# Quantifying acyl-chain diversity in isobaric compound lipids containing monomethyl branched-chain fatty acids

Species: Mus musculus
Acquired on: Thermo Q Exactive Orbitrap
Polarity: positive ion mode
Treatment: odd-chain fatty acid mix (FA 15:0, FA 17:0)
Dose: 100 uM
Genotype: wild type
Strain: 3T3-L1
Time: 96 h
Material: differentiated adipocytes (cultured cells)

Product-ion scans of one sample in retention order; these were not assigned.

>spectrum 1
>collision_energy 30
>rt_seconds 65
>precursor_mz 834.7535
67.0542  58
69.0698  79
81.0696  97
83.0852  67
85.1008  44
92.0065  83
92.0124  81
95.0852  100
97.1012  56
111.1160  50
121.1005  53
123.1161  58
563.5021  47
746.4946  45
$$$$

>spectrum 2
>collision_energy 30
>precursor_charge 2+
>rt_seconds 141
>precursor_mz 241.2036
57.0699  3
58.0653  100
59.0684  3
81.0698  12
84.0807  6
92.0091  2
95.0853  2
102.1272  2
123.1165  36
124.1192  2
140.1430  11
241.2032  31
342.2624  59
343.2658  12
$$$$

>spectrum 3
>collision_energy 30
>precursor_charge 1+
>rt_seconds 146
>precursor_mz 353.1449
61.9748  2
80.9476  8
87.0438  4
90.9762  8
91.0540  5
92.0096  5
143.8432  2
198.8258  2
288.9582  2
294.0795  5
295.9734  2
335.0637  3
353.1439  100
$$$$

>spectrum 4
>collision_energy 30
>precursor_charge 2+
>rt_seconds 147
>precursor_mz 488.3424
87.0442  27
89.0595  100
92.0083  8
101.0594  11
103.0754  31
133.0858  47
147.1018  29
158.9638  10
161.1163  8
177.1122  15
226.8712  9
287.0138  9
694.4677  8
751.9332  9
$$$$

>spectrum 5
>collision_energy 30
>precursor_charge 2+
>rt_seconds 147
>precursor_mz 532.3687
74.7182  9
79.9046  7
87.0439  21
89.0595  100
101.0590  12
103.0752  28
133.0851  71
145.0855  9
147.1016  27
177.1121  13
291.4170  8
482.4792  8
$$$$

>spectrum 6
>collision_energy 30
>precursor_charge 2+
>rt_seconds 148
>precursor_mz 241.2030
58.0652  100
59.0686  2
67.0542  2
81.0698  15
84.0804  6
95.0853  3
102.1274  3
123.1164  33
124.1198  2
140.1428  11
180.9837  3
241.2025  29
342.2625  63
343.2650  10
$$$$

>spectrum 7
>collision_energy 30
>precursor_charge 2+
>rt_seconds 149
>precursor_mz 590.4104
87.0436  19
89.0594  100
92.0086  26
101.0598  9
103.0752  31
133.0856  60
147.1016  29
154.3846  9
177.1119  13
187.2177  8
197.4539  9
235.8505  10
1030.8625  11
1048.3666  12
$$$$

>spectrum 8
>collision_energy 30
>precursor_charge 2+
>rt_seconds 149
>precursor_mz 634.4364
89.0594  100
93.6041  10
101.0599  12
103.0753  24
112.7172  11
133.0854  65
147.1017  32
154.3577  10
158.9638  14
177.1131  18
191.1277  17
225.1653  11
226.9508  36
240.1459  13
$$$$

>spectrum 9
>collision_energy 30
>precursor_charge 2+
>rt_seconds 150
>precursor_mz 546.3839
87.0439  23
89.0594  100
92.0070  9
92.0118  10
95.6898  7
101.0590  12
103.0749  27
128.4603  8
133.0853  45
147.1009  27
177.1114  15
216.9218  13
952.9573  7
995.0485  9
$$$$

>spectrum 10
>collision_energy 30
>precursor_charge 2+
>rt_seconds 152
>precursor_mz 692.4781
101.0591  27
103.0748  52
133.0852  100
147.1009  31
173.6241  19
177.1120  21
226.9505  35
309.6112  19
398.3894  22
542.4114  21
585.9313  19
666.1201  21
1087.7299  23
1192.2239  24
$$$$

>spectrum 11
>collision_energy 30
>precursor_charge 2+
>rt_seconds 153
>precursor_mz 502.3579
73.0283  12
87.0438  27
89.0594  100
92.0073  10
92.0121  11
101.0594  22
103.0752  51
133.0851  56
145.0857  8
147.1010  33
161.1164  9
205.1436  8
243.1631  8
693.8169  9
$$$$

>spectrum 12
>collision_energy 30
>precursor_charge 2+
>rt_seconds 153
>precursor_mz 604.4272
87.0438  40
89.0594  100
92.0092  10
101.0594  20
103.0752  31
133.0852  60
147.1011  29
161.1173  9
171.1032  9
177.1124  10
183.3775  8
205.1434  10
266.5998  8
292.4225  8
$$$$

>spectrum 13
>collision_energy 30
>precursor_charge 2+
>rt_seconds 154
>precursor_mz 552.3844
87.0439  16
89.0594  100
92.0104  27
103.0748  31
115.6758  13
133.0855  54
147.1010  38
177.1121  19
191.1276  17
283.9471  11
355.5529  11
505.2342  12
696.0234  15
753.7025  13
$$$$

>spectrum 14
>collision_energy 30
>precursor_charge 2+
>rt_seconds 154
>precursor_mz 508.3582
83.4025  12
87.0438  19
89.0594  100
92.0092  24
102.8399  12
103.0752  35
105.6778  12
133.0852  57
147.1012  28
177.1111  12
181.2902  10
184.0861  11
324.3572  14
687.8690  13
$$$$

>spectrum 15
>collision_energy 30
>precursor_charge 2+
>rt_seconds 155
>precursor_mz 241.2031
57.0699  2
58.0652  100
81.0698  16
84.0806  6
95.0853  3
102.1274  4
123.1165  36
140.1431  11
151.0722  3
162.9729  3
180.9833  6
241.2025  32
342.2628  66
343.2649  12
$$$$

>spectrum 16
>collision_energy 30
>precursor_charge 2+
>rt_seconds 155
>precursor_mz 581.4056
87.0439  26
89.0593  100
92.0079  15
92.0123  10
101.0594  19
103.0753  30
133.0852  58
147.1011  32
177.1111  12
191.1267  12
227.8550  10
554.4409  10
562.0068  11
585.5770  12
$$$$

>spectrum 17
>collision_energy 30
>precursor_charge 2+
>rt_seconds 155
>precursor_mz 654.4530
92.0065  39
92.0116  39
97.5012  20
101.0593  31
103.0750  43
126.5098  22
129.0902  22
133.0853  100
147.1012  52
192.2428  21
290.9016  21
352.2955  23
401.6829  24
869.1447  24
$$$$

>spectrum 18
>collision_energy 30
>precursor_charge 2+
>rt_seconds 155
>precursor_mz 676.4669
101.0593  27
103.0753  23
115.0752  12
129.0910  15
133.0854  100
147.1012  24
177.1121  32
191.1275  16
214.8544  13
459.1800  13
483.6071  12
508.8850  13
674.9422  13
1165.8705  12
$$$$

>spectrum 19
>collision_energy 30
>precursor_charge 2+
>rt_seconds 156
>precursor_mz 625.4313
87.0439  41
89.0594  100
90.9767  15
103.0752  28
116.1853  15
123.5459  16
129.6955  15
133.0854  73
147.1010  23
177.1112  19
346.2868  15
348.5218  15
438.4113  17
$$$$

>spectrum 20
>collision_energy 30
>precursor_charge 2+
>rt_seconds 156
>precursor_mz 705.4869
101.0595  26
103.0753  40
133.0857  100
147.1011  21
174.0952  12
177.1121  15
191.1286  21
191.5671  15
235.1545  15
272.1151  12
607.6624  13
664.0307  14
915.0946  12
1099.9983  15
$$$$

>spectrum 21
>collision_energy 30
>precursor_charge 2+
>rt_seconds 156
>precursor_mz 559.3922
85.0646  8
87.0439  30
89.0594  100
92.0074  15
92.0128  9
101.0597  20
103.0751  33
133.0853  53
147.1016  33
177.1114  16
191.1273  9
389.8634  8
659.7595  8
824.4564  9
$$$$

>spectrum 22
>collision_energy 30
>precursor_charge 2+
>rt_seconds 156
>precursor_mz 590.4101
87.0438  35
89.0595  100
101.0597  14
103.0753  24
104.3650  10
133.0851  54
147.1017  33
177.1113  13
259.4423  12
369.9527  11
424.6957  10
482.9853  12
924.7392  14
1097.0631  13
$$$$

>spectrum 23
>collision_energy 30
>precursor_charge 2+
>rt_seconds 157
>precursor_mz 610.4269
87.0438  30
89.0595  100
92.0076  22
92.0125  20
101.0597  17
103.0753  33
133.0857  60
147.1017  22
191.1273  15
249.5045  15
271.1141  13
481.9660  15
520.8046  12
1103.0695  17
$$$$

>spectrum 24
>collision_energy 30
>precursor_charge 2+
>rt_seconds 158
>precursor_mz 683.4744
101.0591  37
103.0748  54
107.8290  25
111.7414  25
133.0854  100
147.1012  52
174.3410  24
191.1277  29
249.1662  28
356.6033  28
459.2425  27
482.3039  29
567.3785  27
644.2781  30
$$$$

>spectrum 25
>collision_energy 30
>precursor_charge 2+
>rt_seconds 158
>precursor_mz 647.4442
101.0594  26
103.0753  30
133.0855  100
147.1019  21
177.1122  17
188.2439  12
191.1286  12
214.8177  12
244.2240  12
332.2773  12
391.8320  12
555.7051  16
827.8815  14
946.9402  13
$$$$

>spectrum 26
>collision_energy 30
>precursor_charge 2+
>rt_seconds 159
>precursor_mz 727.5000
101.0590  33
103.0753  21
129.0914  9
131.0707  10
133.0854  100
140.3196  10
147.1016  38
164.8534  11
177.1121  32
191.1268  29
1428.7834  12
$$$$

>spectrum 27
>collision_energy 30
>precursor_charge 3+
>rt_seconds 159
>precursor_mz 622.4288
131.1055  14
133.0858  100
147.1008  31
177.1104  57
191.1272  36
266.2155  14
484.2319  15
591.8533  20
676.2797  18
810.5605  17
916.9059  20
1001.2548  20
1063.3787  25
1227.9747  21
$$$$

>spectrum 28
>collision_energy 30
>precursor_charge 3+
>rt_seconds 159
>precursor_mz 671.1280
145.1213  29
147.1016  75
177.1120  100
191.1275  78
203.1640  27
205.1432  25
235.1563  29
249.7359  21
260.0865  25
375.6986  24
590.2946  32
694.3827  37
1664.7489  32
1963.3165  46
$$$$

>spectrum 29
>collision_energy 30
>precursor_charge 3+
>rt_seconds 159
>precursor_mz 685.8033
145.1219  32
147.1009  54
159.1371  17
173.1160  24
173.6097  15
177.1118  100
189.1473  41
191.1266  93
191.1415  18
200.7698  17
203.1630  23
205.1422  21
221.1384  26
235.1511  20
$$$$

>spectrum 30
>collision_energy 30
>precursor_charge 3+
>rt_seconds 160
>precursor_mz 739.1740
159.1370  41
173.1163  23
177.1115  100
189.1481  39
191.1266  68
203.1626  17
205.1443  22
221.1364  25
235.1529  26
406.9229  16
453.6669  16
553.4190  21
610.7366  19
716.5328  19
$$$$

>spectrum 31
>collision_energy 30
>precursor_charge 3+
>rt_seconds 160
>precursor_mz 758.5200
159.1369  31
161.1163  19
175.0957  13
177.1118  100
189.1475  33
191.1266  76
205.1411  17
221.1376  21
235.1526  15
395.2682  14
490.2635  14
934.5478  16
1498.3162  16
2220.1069  17
$$$$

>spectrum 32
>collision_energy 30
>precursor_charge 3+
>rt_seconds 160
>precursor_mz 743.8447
159.1371  33
173.1154  15
175.0945  15
175.1317  18
177.1116  100
189.1484  31
191.1271  82
203.1629  19
205.1429  18
221.1376  21
235.1528  25
732.8174  16
909.3192  15
1938.3096  16
$$$$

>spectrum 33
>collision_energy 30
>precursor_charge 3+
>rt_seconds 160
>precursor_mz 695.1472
145.0854  13
145.1219  58
147.1006  77
159.1371  33
177.1114  100
189.1483  23
191.1266  58
203.1636  29
205.1419  16
221.1372  14
235.1526  26
249.1677  18
279.1796  12
1027.4790  12
$$$$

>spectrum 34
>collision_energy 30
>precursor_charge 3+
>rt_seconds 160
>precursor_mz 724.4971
159.1370  23
161.1163  15
177.1114  100
178.1147  14
189.1472  30
191.1270  55
203.1638  20
205.1433  16
235.1529  34
249.1682  21
355.2339  14
876.4156  14
1289.8889  14
1331.2732  14
$$$$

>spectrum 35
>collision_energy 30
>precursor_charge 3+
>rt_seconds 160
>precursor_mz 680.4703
145.1217  57
147.1009  63
159.1371  25
161.1164  12
173.1172  19
175.0963  15
177.1115  100
189.1476  32
191.1270  55
203.1638  20
205.1422  20
221.1374  13
235.1527  21
1949.7614  12
$$$$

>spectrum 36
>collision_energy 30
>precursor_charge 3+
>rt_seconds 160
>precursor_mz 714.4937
147.1007  75
159.1370  36
161.1163  18
175.0955  14
177.1117  100
189.1474  43
191.1272  60
203.1629  26
205.1420  25
221.1373  13
235.1530  23
249.1693  14
513.3997  13
1361.5925  14
$$$$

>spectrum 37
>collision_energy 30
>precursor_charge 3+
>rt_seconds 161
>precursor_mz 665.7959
145.0848  16
145.1220  74
147.1011  75
159.1372  35
161.1163  21
177.1119  100
189.1476  36
191.1273  60
203.1636  24
205.1425  27
221.1378  17
235.1533  29
293.1947  11
1038.5646  14
$$$$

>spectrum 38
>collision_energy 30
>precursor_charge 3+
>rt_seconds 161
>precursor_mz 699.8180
145.1219  72
147.1009  70
159.1374  35
161.1162  16
173.1159  14
177.1116  100
189.1473  38
191.1266  65
203.1637  25
205.1422  22
235.1531  26
249.1693  15
1451.4351  11
1471.0867  12
$$$$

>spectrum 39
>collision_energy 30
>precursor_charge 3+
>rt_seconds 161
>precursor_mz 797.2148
173.1172  11
177.1116  100
178.1155  11
189.1473  26
191.1275  76
203.1630  22
205.1432  15
221.1364  17
235.1528  19
279.1797  12
424.5640  12
486.6265  15
959.2654  17
2061.7163  17
$$$$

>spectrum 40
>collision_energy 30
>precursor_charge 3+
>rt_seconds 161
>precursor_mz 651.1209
145.1218  78
147.1009  67
159.1371  43
161.1162  16
175.0955  14
177.1116  100
189.1477  35
191.1269  63
203.1638  29
205.1421  20
221.1374  15
235.1528  18
249.1677  14
1516.9636  12
$$$$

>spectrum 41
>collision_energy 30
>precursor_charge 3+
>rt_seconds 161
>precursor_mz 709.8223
147.1012  75
159.1371  45
161.1172  13
173.1173  12
177.1118  100
189.1479  41
191.1272  74
203.1640  23
205.1432  25
221.1388  14
235.1546  19
249.1697  19
279.1818  12
1662.5819  12
$$$$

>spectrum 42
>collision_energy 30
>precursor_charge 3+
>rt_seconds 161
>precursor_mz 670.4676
145.1218  73
147.1007  90
159.1376  41
161.1163  14
173.1163  13
177.1117  100
189.1474  32
191.1267  78
203.1636  23
205.1424  26
221.1373  17
235.1530  31
249.1676  19
1484.3822  11
$$$$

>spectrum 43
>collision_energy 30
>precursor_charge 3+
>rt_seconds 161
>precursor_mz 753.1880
159.1371  63
161.1169  27
173.1172  15
177.1119  100
189.1486  42
191.1274  80
203.1640  42
205.1433  29
221.1376  20
235.1544  44
1056.2424  16
1543.4235  17
1689.6350  16
1934.4336  22
$$$$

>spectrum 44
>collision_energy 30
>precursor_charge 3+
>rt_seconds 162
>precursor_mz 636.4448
133.0857  100
134.0884  6
145.1217  27
147.1007  30
159.1375  25
161.1156  6
173.1171  7
177.1114  44
189.1475  16
191.1268  30
203.1638  13
205.1433  8
235.1530  12
249.1691  5
$$$$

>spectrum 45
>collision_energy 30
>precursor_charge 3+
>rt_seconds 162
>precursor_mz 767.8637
159.1371  57
161.1180  17
177.1118  100
189.1485  38
191.1273  92
203.1640  29
205.1434  25
221.1376  23
235.1533  24
249.1694  19
441.1148  16
493.5202  17
607.3962  16
645.0626  15
$$$$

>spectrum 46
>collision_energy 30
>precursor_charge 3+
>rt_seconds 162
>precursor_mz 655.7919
145.1219  74
147.1011  89
159.1373  57
161.1164  16
173.1170  12
177.1121  100
189.1484  35
191.1275  65
203.1641  31
205.1433  28
221.1377  16
235.1533  28
279.1799  13
1449.2284  14
$$$$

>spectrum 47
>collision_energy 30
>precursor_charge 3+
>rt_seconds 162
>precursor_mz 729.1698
159.1373  58
161.1163  18
175.0964  17
177.1111  100
189.1474  43
191.1133  13
191.1266  84
203.1638  24
205.1419  27
221.1373  17
235.1527  20
314.7899  10
484.0602  14
531.2719  12
$$$$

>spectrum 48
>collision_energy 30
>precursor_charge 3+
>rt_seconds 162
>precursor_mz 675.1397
145.1219  81
147.1011  100
159.1370  47
161.1166  27
173.1171  16
175.1327  18
177.1121  91
189.1480  48
191.1274  93
203.1638  33
205.1429  29
221.1378  22
235.1526  29
249.1696  15
$$$$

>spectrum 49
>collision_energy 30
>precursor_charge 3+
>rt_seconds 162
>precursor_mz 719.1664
159.1373  49
161.1163  17
173.1162  12
175.0962  11
177.1118  100
189.1473  41
191.1271  75
203.1636  30
205.1421  25
221.1373  19
235.1529  28
249.1695  21
279.1799  12
1794.0225  11
$$$$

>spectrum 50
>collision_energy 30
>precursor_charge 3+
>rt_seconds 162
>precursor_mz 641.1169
133.0857  100
145.1218  32
147.1007  35
159.1373  20
161.1162  8
177.1118  46
178.1147  5
189.1473  15
191.1269  31
203.1634  18
205.1421  13
235.1529  13
249.1682  8
279.1799  5
$$$$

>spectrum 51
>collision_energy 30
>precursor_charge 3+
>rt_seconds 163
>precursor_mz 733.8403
159.1375  54
161.1162  16
173.1162  13
175.1318  16
177.1118  100
189.1478  41
191.1267  62
203.1642  41
205.1421  33
221.1373  11
235.1529  26
249.1664  11
920.5546  10
1456.7430  10
$$$$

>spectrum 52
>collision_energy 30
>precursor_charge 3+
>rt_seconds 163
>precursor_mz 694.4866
145.0849  13
145.1219  76
147.1010  90
159.1375  62
161.1164  12
177.1117  100
189.1474  33
191.1271  80
203.1637  34
205.1420  35
221.1372  17
235.1527  25
249.1697  18
279.1800  12
$$$$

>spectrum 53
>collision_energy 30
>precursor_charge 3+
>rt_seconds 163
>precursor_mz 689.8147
145.0849  14
145.1218  77
147.1008  93
159.1374  57
161.1161  21
173.1521  10
175.1320  17
177.1116  100
189.1477  38
191.1268  74
203.1635  32
205.1421  24
235.1531  21
249.1694  16
$$$$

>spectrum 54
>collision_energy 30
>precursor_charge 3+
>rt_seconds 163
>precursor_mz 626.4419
129.0903  11
131.1056  13
133.0857  100
134.0884  9
145.1218  38
147.1010  41
159.1373  31
177.1118  44
189.1474  18
191.1267  34
203.1638  16
205.1421  12
235.1529  11
249.1695  9
$$$$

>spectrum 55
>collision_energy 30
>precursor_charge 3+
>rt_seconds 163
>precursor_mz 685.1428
145.1219  68
147.1010  100
159.1376  58
161.1163  25
173.1160  18
177.1117  96
189.1473  44
191.1271  81
203.1637  38
205.1421  40
219.1593  17
221.1360  25
235.1528  31
1922.3901  19
$$$$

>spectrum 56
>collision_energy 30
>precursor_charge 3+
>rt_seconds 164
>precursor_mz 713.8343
147.1010  100
159.1372  79
161.1169  23
177.1121  93
189.1476  44
191.1270  84
203.1640  43
205.1432  37
219.1584  12
235.1535  31
279.1795  13
389.6208  12
493.9559  13
521.0726  13
$$$$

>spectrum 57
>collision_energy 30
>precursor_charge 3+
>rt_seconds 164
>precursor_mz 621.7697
129.0901  11
131.1062  9
133.0857  100
145.1220  26
147.1012  34
159.1370  19
161.1170  10
177.1117  34
189.1473  13
191.1269  29
203.1629  11
205.1432  11
235.1532  7
1460.5457  8
$$$$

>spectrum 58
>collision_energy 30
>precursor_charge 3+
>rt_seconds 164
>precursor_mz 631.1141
131.1062  18
133.0858  100
145.1219  44
147.1009  43
159.1376  27
161.1163  10
177.1118  45
189.1478  23
191.1269  37
203.1645  20
205.1422  17
235.1533  17
249.1694  9
279.1800  7
$$$$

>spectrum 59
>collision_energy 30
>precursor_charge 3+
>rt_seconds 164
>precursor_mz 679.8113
145.1220  76
147.1011  91
159.1372  78
161.1164  19
175.1327  15
177.1122  100
189.1476  29
191.1272  90
203.1637  41
205.1423  36
219.1582  12
235.1532  25
249.1694  25
1960.5955  13
$$$$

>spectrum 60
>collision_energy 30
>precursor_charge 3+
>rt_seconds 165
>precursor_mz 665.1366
145.1216  65
147.1008  100
159.1374  63
161.1162  18
173.1162  16
177.1115  79
189.1474  32
191.1267  67
203.1637  42
205.1423  37
235.1527  23
249.1692  16
293.1964  16
1952.6171  16
$$$$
